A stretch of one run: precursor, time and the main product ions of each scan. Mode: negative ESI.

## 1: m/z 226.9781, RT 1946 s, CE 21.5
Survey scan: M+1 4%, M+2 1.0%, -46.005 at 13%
"112.9842","999"|"68.9942","79"

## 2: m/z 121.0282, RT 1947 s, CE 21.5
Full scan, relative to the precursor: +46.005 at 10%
"121.0281","999"|"69.3368","281"|"69.3410","60"|"94.0285","47"
"61.9868","29"|"97.2672","26"|"57.5680","19"|"76.8358","18"
"53.8170","18"|"90.6870","17"

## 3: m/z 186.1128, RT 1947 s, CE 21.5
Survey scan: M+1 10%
"186.1127","999"|"125.0959","578"|"158.8918","148"|"142.8969","100"
"142.0937","29"|"112.9840","26"|"143.0700","18"|"97.0647","18"
"169.0856","16"|"168.1010","15"|"101.0402","14"|"126.0985","14"

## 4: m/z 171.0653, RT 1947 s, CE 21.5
"112.9842","999"|"127.0750","833"|"76.9560","552"|"171.0654","456"
"74.9603","250"|"127.1116","115"|"111.0804","92"|"68.9942","87"
"109.0643","72"|"117.0076","67"|"102.9552","64"|"139.8910","50"
"107.8511","45"

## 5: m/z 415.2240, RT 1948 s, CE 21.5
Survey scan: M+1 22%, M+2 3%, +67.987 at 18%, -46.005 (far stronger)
"112.9841","999"|"146.9200","496"|"86.9298","490"|"136.1364","426"

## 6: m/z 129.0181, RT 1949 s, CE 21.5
"85.0280","999"|"129.0182","656"|"101.0228","388"|"61.9868","205"

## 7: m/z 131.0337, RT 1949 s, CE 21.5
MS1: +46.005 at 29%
"87.0437","999"|"131.0335","446"|"85.0642","413"|"113.9245","275"
"69.0330","134"|"91.9679","114"|"92.9787","91"

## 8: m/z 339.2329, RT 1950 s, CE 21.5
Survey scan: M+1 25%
"339.2328","999"|"163.1114","39"

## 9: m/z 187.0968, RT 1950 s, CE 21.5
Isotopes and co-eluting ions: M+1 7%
"187.0969","999"|"125.0959","514"|"159.8929","156"|"143.8977","123"
"158.8919","115"|"142.8970","73"|"99.9242","40"|"126.0995","35"
"143.1066","25"|"115.9194","25"|"116.9271","22"|"143.0703","20"
"169.0861","18"|"59.0125","17"

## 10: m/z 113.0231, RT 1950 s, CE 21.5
"68.9942","999"

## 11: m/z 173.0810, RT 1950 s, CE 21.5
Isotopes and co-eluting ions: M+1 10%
"173.0810","999"|"111.0802","548"|"112.9842","108"|"59.0122","69"
"129.0908","63"|"129.0546","51"|"78.9530","44"|"127.1115","34"
"156.8937","34"|"76.9573","33"|"112.0831","33"|"155.0701","25"
"129.8779","25"|"66.9358","18"

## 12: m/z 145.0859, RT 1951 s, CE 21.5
"115.9193","999"|"145.0858","389"|"100.9321","383"|"83.0487","355"
"101.0593","330"|"99.0802","205"|"116.9193","134"|"116.9269","48"
"99.9246","35"

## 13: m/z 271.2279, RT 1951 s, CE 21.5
"271.2278","999"|"112.9842","921"|"71.0003","76"|"177.8445","31"
"59.0123","22"|"226.9779","20"|"68.9942","20"

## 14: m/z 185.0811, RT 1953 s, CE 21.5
"156.8937","999"|"141.0909","708"|"140.8987","598"|"185.0812","516"
"125.0960","367"|"97.0642","126"|"123.0805","110"|"141.0540","74"
"167.0704","59"|"141.0022","46"|"113.0962","45"|"118.9914","38"
"50.9280","36"|"62.8850","36"

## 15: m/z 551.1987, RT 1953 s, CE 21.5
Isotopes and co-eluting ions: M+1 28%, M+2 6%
"112.9842","999"|"68.9942","115"

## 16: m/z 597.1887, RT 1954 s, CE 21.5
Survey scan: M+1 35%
"158.9743","999"|"115.9193","431"|"100.9321","190"|"112.9842","122"
"453.2646","30"|"133.0676","29"|"110.0982","25"

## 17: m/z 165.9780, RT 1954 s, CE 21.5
"165.9781","999"|"122.0599","56"|"122.0312","34"|"80.0800","31"
"122.0225","30"

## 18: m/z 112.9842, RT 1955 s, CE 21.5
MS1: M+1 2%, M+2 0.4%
"68.9942","999"|"112.9842","90"

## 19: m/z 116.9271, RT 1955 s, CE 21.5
"116.9271","999"|"99.9244","105"|"73.0280","58"|"100.9246","10"
"71.0489","6"|"59.0121","5"

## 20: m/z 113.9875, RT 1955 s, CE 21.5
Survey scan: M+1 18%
"68.9942","999"|"69.9976","850"|"113.9876","188"|"57.0329","45"
"59.0486","45"

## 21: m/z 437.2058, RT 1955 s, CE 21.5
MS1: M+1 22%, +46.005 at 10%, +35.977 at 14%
"112.9842","999"|"68.9942","80"

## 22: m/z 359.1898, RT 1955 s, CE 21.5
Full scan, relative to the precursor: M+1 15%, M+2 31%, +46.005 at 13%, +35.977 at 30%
"233.1655","999"|"70.8961","630"|"112.9839","404"|"295.1813","349"
"70.9003","242"|"108.0555","171"|"269.2101","169"|"294.2024","146"
"58.9646","139"

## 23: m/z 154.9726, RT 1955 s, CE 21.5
"112.9842","999"|"60.9856","274"|"68.9942","175"|"58.9900","93"
"111.0801","31"|"111.0437","28"|"154.9722","24"|"101.0368","22"
"83.0486","20"

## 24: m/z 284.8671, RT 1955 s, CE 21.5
"252.8770","999"|"112.9841","101"|"158.8897","65"|"218.0656","20"

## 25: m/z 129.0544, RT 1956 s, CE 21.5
"85.0279","999"|"71.0896","776"|"129.0541","412"|"61.9868","347"
"101.0231","302"

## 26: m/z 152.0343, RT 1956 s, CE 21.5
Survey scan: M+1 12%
"152.0341","999"|"108.0442","44"|"78.9572","38"|"122.0359","34"
"147.0652","26"|"109.0647","25"

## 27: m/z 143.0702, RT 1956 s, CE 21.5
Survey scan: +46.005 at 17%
"70.5330","999"|"70.5374","826"|"143.0702","576"|"75.8444","378"
"113.9256","285"|"99.0438","285"|"67.1776","281"|"91.6189","279"
"55.4444","258"|"51.3641","248"|"105.2621","229"

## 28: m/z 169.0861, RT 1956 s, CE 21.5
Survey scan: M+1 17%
"125.0958","999"|"169.0860","410"|"97.0643","95"|"125.0595","87"
"71.0486","71"|"70.1032","61"|"83.0486","46"|"123.0805","36"
"71.9202","23"

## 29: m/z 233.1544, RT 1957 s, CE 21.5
"233.1517","999"|"138.9988","391"|"200.9393","227"|"201.9399","223"
"112.9841","113"|"188.9418","89"|"159.8927","73"|"157.8846","55"
"158.8922","48"|"200.8654","37"|"159.0650","34"|"201.8646","29"
"137.0031","19"|"158.8830","19"

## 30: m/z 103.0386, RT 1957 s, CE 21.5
"57.0331","999"|"103.0388","277"|"59.0486","205"|"61.9868","50"
"60.9763","45"

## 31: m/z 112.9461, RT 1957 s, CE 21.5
"68.9942","999"|"59.0487","20"

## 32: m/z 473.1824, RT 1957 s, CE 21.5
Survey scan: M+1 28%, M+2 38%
"112.9842","999"|"68.9943","86"|"151.0962","31"|"73.9828","26"

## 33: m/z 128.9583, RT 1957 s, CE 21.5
"85.0281","999"|"101.0227","239"|"99.9247","174"|"100.0726","108"

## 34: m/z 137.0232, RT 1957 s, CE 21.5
"137.0230","999"|"93.0331","921"|"93.0443","212"|"108.0203","184"
"53.0079","70"

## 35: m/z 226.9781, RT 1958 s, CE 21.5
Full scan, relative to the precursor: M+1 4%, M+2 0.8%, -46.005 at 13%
"112.9842","999"|"68.9942","90"

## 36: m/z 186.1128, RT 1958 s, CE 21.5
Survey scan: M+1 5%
"186.1127","999"|"125.0958","634"|"158.8919","171"|"142.8969","103"
"112.9841","33"|"142.0945","24"|"169.0850","24"|"143.0698","19"
"59.0123","16"|"170.9607","14"

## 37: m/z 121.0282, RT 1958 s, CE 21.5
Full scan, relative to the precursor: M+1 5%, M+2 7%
"121.0281","999"|"70.2462","109"|"70.2419","67"|"94.0283","41"
"61.9869","36"|"114.2022","24"|"65.7291","21"|"74.1842","18"

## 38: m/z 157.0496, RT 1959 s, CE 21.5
"113.9249","999"|"113.0594","718"|"89.0230","436"|"98.9375","325"
"157.0496","268"|"99.9243","99"|"113.0959","53"|"120.1236","46"

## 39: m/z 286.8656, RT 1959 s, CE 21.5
"254.8752","999"|"112.9845","212"|"160.8874","93"|"71.1039","61"
"254.9018","53"|"170.9436","37"|"226.9110","35"|"104.9259","34"

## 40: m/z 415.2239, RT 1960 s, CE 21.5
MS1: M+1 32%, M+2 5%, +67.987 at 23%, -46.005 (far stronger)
"112.9842","999"|"117.0638","847"|"65.0732","842"|"175.9963","739"
"94.8943","730"

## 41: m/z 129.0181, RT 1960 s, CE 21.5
"85.0280","999"|"129.0183","534"|"101.0228","214"|"95.0711","121"
"105.9590","108"

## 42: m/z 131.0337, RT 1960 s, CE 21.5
"87.0436","999"|"131.0334","480"|"70.9637","356"|"85.0643","295"
"113.9250","152"|"71.9894","91"

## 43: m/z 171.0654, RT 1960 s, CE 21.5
"112.9842","999"|"127.0752","769"|"76.9560","516"|"171.0654","441"
"74.9603","296"|"109.0645","140"|"68.9943","104"|"102.9555","97"
"127.1116","67"|"83.0485","59"|"109.0159","51"|"71.0487","48"
"117.0077","47"|"75.0406","45"

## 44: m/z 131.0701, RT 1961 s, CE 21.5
"87.0435","999"|"131.0702","702"|"85.0647","458"|"113.9250","289"
"113.0230","150"|"99.9246","142"|"71.1032","141"|"82.8850","90"
"81.8687","89"

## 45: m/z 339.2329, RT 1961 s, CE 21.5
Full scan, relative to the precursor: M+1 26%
"339.2328","999"|"163.1115","40"

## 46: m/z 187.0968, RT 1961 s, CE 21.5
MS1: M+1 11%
"187.0968","999"|"125.0958","470"|"159.8928","166"|"158.8919","114"
"143.8976","106"|"142.8970","87"|"99.9244","37"|"126.0991","30"
"143.0702","28"|"115.9193","28"|"143.1070","18"|"59.0123","17"
"169.0863","16"|"116.9273","15"

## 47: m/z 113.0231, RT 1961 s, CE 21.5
"68.9942","999"|"59.0487","21"

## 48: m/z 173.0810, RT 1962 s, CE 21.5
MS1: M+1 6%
"173.0809","999"|"111.0801","565"|"69.9804","197"|"112.9843","137"
"129.0907","70"|"78.9530","58"|"59.0122","57"|"129.8780","54"
"76.9574","47"|"129.0541","43"|"127.1114","41"|"155.0704","40"
"155.8857","37"|"156.8942","30"

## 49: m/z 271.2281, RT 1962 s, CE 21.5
"271.2278","999"|"112.9842","758"|"70.0633","87"|"70.0589","66"
"68.9942","47"|"177.8439","27"|"59.0121","25"|"130.1021","17"
"176.1398","17"|"117.9404","16"

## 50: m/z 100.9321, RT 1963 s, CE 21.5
"100.9321","999"|"100.9445","649"|"100.9245","583"|"99.9242","353"

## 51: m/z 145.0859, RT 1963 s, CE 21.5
"115.9193","999"|"100.9322","428"|"101.0592","416"|"145.0859","384"
"83.0487","359"|"99.0801","274"|"116.9193","135"|"101.9319","83"
"99.9241","72"|"59.0125","57"|"102.0330","46"|"63.0860","43"
"70.0472","39"|"117.0592","38"

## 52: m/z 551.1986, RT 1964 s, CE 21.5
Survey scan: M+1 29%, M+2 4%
"112.9842","999"|"68.9942","107"

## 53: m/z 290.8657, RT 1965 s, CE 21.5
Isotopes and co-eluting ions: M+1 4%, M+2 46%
"258.8757","999"|"164.8879","119"|"290.8648","38"|"258.8474","24"
"112.9845","23"

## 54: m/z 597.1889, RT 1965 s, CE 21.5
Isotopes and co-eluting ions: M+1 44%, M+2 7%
"158.9744","999"|"115.9193","477"|"100.9322","204"|"112.9841","126"
"253.1057","37"|"254.2666","34"|"90.0295","27"|"75.0504","27"
"89.0367","27"|"97.9480","25"

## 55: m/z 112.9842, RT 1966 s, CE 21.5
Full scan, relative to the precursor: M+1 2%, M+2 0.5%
"68.9942","999"|"112.9842","94"|"59.0487","20"

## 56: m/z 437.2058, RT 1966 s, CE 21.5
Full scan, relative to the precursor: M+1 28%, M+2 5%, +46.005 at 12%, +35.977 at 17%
"112.9842","999"|"68.9942","94"

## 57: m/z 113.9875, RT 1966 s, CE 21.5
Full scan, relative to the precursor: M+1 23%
"68.9942","999"|"69.9976","950"|"113.9875","187"|"59.0487","56"
"57.0330","36"

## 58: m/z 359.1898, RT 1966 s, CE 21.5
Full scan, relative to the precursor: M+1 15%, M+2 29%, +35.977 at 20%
"233.1645","999"|"71.0373","492"|"71.0330","474"|"295.1803","323"
"112.9842","289"|"331.2856","211"|"62.9215","192"

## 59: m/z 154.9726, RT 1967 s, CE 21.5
"112.9842","999"|"60.9856","277"|"68.9942","185"|"58.9899","107"
"154.9727","29"|"111.0800","29"|"111.0436","25"

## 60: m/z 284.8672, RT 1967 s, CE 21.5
"252.8769","999"|"112.9844","112"|"158.8895","106"|"70.9327","72"
"70.9287","42"|"284.8666","28"

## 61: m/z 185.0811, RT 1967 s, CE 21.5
"156.8938","999"|"141.0910","731"|"140.8988","665"|"185.0811","549"
"125.0957","326"|"97.0644","129"|"123.0802","107"|"167.0700","94"
"141.0544","74"|"141.0025","52"|"113.0956","38"

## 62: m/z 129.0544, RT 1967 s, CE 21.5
"85.0277","999"|"101.0232","450"|"129.0545","427"|"61.9868","360"
"69.8858","152"

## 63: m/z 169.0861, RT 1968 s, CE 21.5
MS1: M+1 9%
"125.0958","999"|"169.0859","493"|"71.0487","121"|"97.0643","75"
"125.0594","68"|"123.0801","66"|"141.0915","48"|"83.0487","30"
"98.9110","27"|"71.0124","24"

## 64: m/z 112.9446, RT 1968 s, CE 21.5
"68.9942","999"|"59.0487","24"

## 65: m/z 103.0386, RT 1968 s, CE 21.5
"57.0331","999"|"103.0386","263"|"59.0486","196"|"61.9867","67"

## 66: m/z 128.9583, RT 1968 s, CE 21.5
"85.0278","999"|"101.0229","359"|"83.0891","125"

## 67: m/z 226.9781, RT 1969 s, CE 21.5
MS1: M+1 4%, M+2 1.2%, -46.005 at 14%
"112.9842","999"|"68.9942","79"

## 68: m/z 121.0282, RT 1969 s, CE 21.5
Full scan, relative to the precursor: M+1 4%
"121.0281","999"|"69.3382","367"|"94.0285","59"|"77.8553","21"
"59.3236","21"|"59.3904","20"|"57.2316","18"

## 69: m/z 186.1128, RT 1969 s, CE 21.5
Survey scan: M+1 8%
"186.1126","999"|"125.0958","651"|"158.8920","167"|"142.8966","110"
"169.0863","27"|"142.0941","24"|"112.9841","20"|"169.9984","15"
"172.9432","14"

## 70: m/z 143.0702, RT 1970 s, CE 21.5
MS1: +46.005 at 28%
"99.0437","999"|"143.0706","717"|"100.0749","444"|"75.0073","399"

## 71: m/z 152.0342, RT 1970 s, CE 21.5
"152.0342","999"|"122.0355","37"|"78.9576","34"|"109.0643","32"
"108.0443","31"|"109.0400","27"|"60.0240","23"

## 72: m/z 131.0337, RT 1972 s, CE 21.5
"69.0995","999"|"87.0437","767"|"85.0643","384"|"131.0338","372"
"113.9244","226"|"59.0124","109"|"99.9244","107"|"85.0280","91"
"92.0050","82"

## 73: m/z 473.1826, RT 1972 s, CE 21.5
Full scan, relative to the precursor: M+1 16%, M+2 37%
"112.9843","999"|"68.9941","103"|"172.0650","34"|"251.8952","33"
"356.1507","30"

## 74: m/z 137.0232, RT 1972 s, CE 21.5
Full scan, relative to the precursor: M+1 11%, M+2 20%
"93.0331","999"|"137.0229","705"|"108.0201","294"|"93.0441","212"

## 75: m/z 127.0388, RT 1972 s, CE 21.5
"83.0489","999"|"127.0388","673"|"71.1026","583"|"53.9374","227"

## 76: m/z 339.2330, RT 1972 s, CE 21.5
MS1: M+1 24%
"339.2329","999"|"163.1114","38"

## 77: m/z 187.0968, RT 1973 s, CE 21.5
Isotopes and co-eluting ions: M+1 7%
"187.0968","999"|"125.0959","488"|"159.8929","169"|"158.8920","134"
"143.8979","113"|"142.8968","88"|"99.9243","36"|"126.0993","32"
"115.9194","24"|"143.0705","23"|"141.1271","21"|"59.0125","21"
"169.0866","17"|"125.0596","17"

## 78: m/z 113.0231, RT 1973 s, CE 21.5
"68.9942","999"|"59.0487","21"

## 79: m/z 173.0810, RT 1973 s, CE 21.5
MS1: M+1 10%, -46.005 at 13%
"173.0809","999"|"111.0801","598"|"70.0920","175"|"112.9842","73"
"78.9530","60"|"129.0909","54"|"127.1113","42"|"155.8862","37"
"111.0437","35"|"59.0123","34"|"129.0549","33"|"76.9573","32"
"129.8779","29"|"156.8938","29"

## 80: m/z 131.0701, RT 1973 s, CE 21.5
"87.0438","999"|"131.0702","647"|"85.0643","312"|"113.9249","151"
"59.0122","116"|"99.9244","92"|"94.0075","91"

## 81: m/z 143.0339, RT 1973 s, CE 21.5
"99.0437","999"|"75.0068","761"|"143.0340","690"|"83.0625","666"
"62.9022","607"|"121.9241","591"|"113.9246","587"

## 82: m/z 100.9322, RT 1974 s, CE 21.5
"100.9320","999"|"73.0280","27"|"57.0329","24"|"98.0850","23"
"59.0299","22"

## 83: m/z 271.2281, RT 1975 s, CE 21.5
"271.2279","999"|"112.9842","937"|"59.0123","43"|"68.9940","34"
"225.2217","30"|"177.8452","26"|"67.0974","20"

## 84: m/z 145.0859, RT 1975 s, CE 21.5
"115.9194","999"|"83.0487","418"|"145.0858","408"|"101.0593","407"
"100.9321","339"|"99.0800","215"|"116.9196","100"|"116.9271","69"
"101.9323","69"|"99.9242","48"|"56.9934","40"

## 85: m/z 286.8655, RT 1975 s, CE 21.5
"254.8751","999"|"112.9841","217"|"160.8879","129"|"92.9265","39"

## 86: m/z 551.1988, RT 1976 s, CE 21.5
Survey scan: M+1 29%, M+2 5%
"112.9842","999"|"68.9942","118"

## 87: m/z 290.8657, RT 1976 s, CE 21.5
"258.8756","999"|"164.8878","119"|"112.9844","22"

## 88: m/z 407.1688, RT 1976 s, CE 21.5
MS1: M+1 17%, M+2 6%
"112.9842","999"|"68.9943","72"|"201.0396","28"|"97.1229","24"
"81.9376","24"|"74.9015","22"

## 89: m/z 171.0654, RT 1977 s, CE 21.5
"112.9843","999"|"127.0752","776"|"76.9560","530"|"171.0654","423"
"69.9819","345"|"74.9605","250"|"69.9776","151"|"127.1115","129"
"102.9555","125"|"68.9941","110"|"109.0647","85"|"111.0803","84"
"127.0379","62"|"59.0126","52"

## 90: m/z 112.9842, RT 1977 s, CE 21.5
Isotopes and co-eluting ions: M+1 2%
"68.9942","999"|"112.9842","98"

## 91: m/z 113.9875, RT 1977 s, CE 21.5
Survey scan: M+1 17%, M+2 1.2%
"68.9942","999"|"69.9976","850"|"113.9877","145"|"57.0330","50"
"59.0487","43"

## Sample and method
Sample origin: Solanum lycopersicum
Mass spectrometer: Thermo Q Exactive Plus Orbitrap
Sample: extract: isopropanol/chloroform/methanol lipid extraction; method: C30 reversed phase, negative mode; strain: Moneymaker; material: roots; treatment: control (no waterlogging); chromatography: Reversed phase; Thermo Accucore C30 (150 x 2.1mm,2.6um)
Data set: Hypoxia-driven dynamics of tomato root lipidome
